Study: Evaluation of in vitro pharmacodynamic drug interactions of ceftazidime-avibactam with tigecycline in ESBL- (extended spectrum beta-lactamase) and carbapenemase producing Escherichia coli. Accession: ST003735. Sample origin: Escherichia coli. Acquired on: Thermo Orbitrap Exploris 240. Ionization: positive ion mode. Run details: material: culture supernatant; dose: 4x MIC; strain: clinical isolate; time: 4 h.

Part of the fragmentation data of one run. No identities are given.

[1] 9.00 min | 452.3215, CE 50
- 89.0595=37
- 155.0685=52
- 166.7252=39
- 228.4033=100
- 228.4328=73

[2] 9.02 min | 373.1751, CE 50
- 63.7373=17
- 84.0802=23
- 194.9590=18
- 228.4178=100
- 248.1096=19

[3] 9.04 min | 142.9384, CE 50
- 50.1150=91
- 57.5725=79
- 69.9997=84
- 80.2532=83
- 90.8214=100
- 95.1447=96

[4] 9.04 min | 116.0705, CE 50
- 70.0651=100
- 116.0706=22

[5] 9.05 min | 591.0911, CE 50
- 234.9368=85
- 325.3588=96
- 343.4128=100
- 381.3515=81

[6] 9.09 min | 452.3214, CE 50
- 82.8770=77
- 99.8796=83
- 223.0546=71
- 268.3001=100
- 296.8718=85

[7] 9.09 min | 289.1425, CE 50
- 83.9858=92
- 86.9323=83
- 90.0390=77
- 168.0683=100
- 264.9876=91

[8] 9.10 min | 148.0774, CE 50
- 40.5594=42
- 40.8521=45
- 43.6307=44
- 49.0904=48
- 56.0495=61
- 70.1819=45
- 84.0444=100
- 84.7776=48
- 118.7328=43

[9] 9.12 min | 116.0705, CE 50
- 70.0650=100
- 116.0705=20

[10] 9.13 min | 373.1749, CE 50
- 61.2975=19
- 67.0754=23
- 70.7226=28
- 106.6725=24
- 142.1159=21
- 228.4083=100
- 233.3064=22

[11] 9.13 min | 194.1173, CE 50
- 67.9455=17
- 92.8848=16
- 107.0485=22
- 135.0444=100

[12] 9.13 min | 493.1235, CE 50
- 97.6743=24
- 148.6777=28
- 192.0410=30
- 228.4226=100
